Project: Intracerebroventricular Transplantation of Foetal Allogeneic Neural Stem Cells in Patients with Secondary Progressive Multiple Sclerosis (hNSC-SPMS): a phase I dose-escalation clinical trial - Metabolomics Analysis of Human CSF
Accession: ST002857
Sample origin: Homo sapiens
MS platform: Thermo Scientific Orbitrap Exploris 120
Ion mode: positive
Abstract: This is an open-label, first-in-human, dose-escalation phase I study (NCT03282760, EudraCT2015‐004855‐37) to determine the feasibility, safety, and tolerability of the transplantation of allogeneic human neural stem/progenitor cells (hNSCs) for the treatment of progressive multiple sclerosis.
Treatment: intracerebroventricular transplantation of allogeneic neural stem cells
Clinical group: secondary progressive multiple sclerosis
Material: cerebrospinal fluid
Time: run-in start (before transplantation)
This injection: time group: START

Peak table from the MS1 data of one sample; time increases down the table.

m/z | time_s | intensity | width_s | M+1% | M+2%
262.1285 | 54 | 4.3e5 | 1 | - | -
133.0319 | 54 | 3.9e5 | 1 | - | -
409.0195 | 54 | 3.6e5 | 1 | - | -
157.0131 | 54 | 3.3e5 | 1 | - | -
247.1289 | 54 | 3.2e5 | 1 | - | -
246.9534 | 54 | 2.8e5 | 1 | - | -
460.9627 | 54 | 2.7e5 | 1 | - | -
429.0252 | 54 | 2.3e5 | 1 | - | -
229.1547 | 54 | 2.3e5 | 1 | - | -
145.5128 | 54 | 2.2e5 | 1 | - | -
204.0190 | 54 | 2.1e5 | 1 | - | -
159.0277 | 54 | 2.0e5 | 1 | - | -
292.9591 | 54 | 1.9e5 | 1 | - | -
307.0240 | 54 | 1.6e5 | 1 | - | -
205.0287 | 54 | 1.5e5 | 1 | - | -
282.9302 | 54 | 1.5e5 | 2 | - | -
306.9859 | 54 | 1.3e5 | 1 | - | -
284.1340 | 54 | 1.3e5 | 2 | - | -
269.9696 | 54 | 1.3e5 | 2 | - | -
328.9834 | 54 | 1.2e5 | 1 | - | -
197.9848 | 54 | 1.2e5 | 2 | - | -
144.4937 | 54 | 1.1e5 | 1 | - | -
153.4989 | 54 | 1.1e5 | 1 | - | -
157.0208 | 54 | 1.0e5 | 1 | - | -
225.9797 | 54 | 1.0e5 | 2 | - | -
261.0092 | 54 | 8.9e4 | 1 | - | -
286.9832 | 54 | 8.8e4 | 1 | - | -
166.0532 | 54 | 8.7e4 | 1 | - | -
262.9979 | 54 | 8.3e4 | 2 | - | -
137.5241 | 54 | 7.9e4 | 2 | - | -
291.9875 | 54 | 7.4e4 | 2 | - | -
256.0303 | 54 | 6.4e4 | 2 | - | -
223.0637 | 54 | 7.9e5 | 68 | - | -
153.0407 | 54 | 6.7e5 | 1 | 12 | -
285.9848 | 54 | 5.9e5 | 1 | - | -
335.9775 | 54 | 5.0e5 | 2 | - | -
250.0380 | 54 | 2.8e5 | 2 | - | -
113.0348 | 54 | 2.5e5 | 1 | - | -
291.9760 | 54 | 2.4e5 | 2 | - | -
139.0026 | 54 | 2.0e5 | 1 | - | -
219.9665 | 54 | 1.7e5 | 3 | - | -
393.9830 | 54 | 1.7e5 | 1 | - | -
241.1547 | 54 | 1.6e5 | 1 | - | -
295.9743 | 54 | 1.4e5 | 1 | - | -
267.1955 | 54 | 1.1e5 | 68 | - | -
245.0768 | 54 | 1.1e5 | 1 | - | -
290.9783 | 54 | 9.6e4 | 1 | - | -
154.5181 | 54 | 9.4e4 | 1 | - | -
291.0823 | 54 | 9.4e4 | 1 | - | -
423.0083 | 54 | 8.4e4 | 1 | - | -
201.9558 | 54 | 7.9e4 | 4 | - | -
305.9672 | 54 | 7.9e4 | 1 | - | -
261.1445 | 54 | 6.8e4 | 1 | - | -
297.9713 | 54 | 6.4e4 | 2 | - | -
272.0078 | 54 | 6.3e4 | 1 | - | -
270.2145 | 54 | 5.8e4 | 58 | - | -
299.0793 | 54 | 5.8e4 | 23 | - | -
167.1067 | 54 | 5.6e4 | 11 | - | -
242.9825 | 55 | 8.6e5 | 5 | 10 | -
171.1492 | 55 | 5.0e5 | 2 | 15 | -
136.0758 | 55 | 3.2e5 | 2 | - | -
74.0601 | 55 | 3.2e5 | 2 | - | -
375.9962 | 55 | 2.6e5 | 1 | - | -
260.9724 | 55 | 2.2e5 | 2 | - | -
152.0473 | 55 | 1.9e5 | 11 | - | -
147.0441 | 55 | 1.7e5 | 1 | - | -
123.0442 | 55 | 1.4e5 | 1 | - | -
537.1498 | 55 | 8.4e4 | 30 | - | -
119.0493 | 55 | 7.0e4 | 1 | - | -
268.1040 | 55 | 6.9e4 | 1 | - | -
107.5176 | 55 | 5.9e4 | 11 | - | -
240.9872 | 55 | 5.7e4 | 6 | - | -
109.5155 | 55 | 5.5e4 | 14 | - | -
98.9844 | 55 | 5.4e4 | 16 | - | -
202.0291 | 55 | 5.2e4 | 2 | - | -
133.5149 | 55 | 3.0e5 | 2 | - | -
229.9746 | 55 | 1.6e5 | 2 | - | -
231.0839 | 55 | 1.2e5 | 1 | - | -
162.0761 | 55 | 1.1e5 | 2 | - | -
119.0294 | 55 | 7.9e4 | 4 | - | -
262.9694 | 55 | 7.7e4 | 1 | - | -
271.0011 | 55 | 7.3e4 | 2 | - | -
96.0445 | 55 | 6.3e4 | 2 | - | -
184.0580 | 55 | 6.3e4 | 1 | - | -
224.9957 | 55 | 5.8e4 | 3 | - | -
374.0975 | 55 | 5.6e4 | 20 | - | -
86.0602 | 55 | 5.5e4 | 11 | - | -
120.0657 | 55 | 5.2e4 | 2 | - | -
261.0581 | 55 | 3.8e5 | 4 | - | -
448.2907 | 55 | 3.4e5 | 49 | - | -
171.1128 | 55 | 1.4e5 | 2 | - | -
132.0656 | 55 | 9.6e4 | 4 | - | -
154.0475 | 56 | 8.2e4 | 2 | - | -
157.0859 | 56 | 7.1e4 | 56 | - | -
372.1005 | 56 | 4.0e5 | 66 | - | -
205.0642 | 56 | 1.5e5 | 2 | - | -
181.0529 | 56 | 1.3e5 | 3 | - | -
389.1119 | 56 | 1.4e5 | 66 | 26 | -
269.1384 | 56 | 1.1e5 | 68 | - | -
229.0319 | 56 | 8.7e4 | 3 | - | -
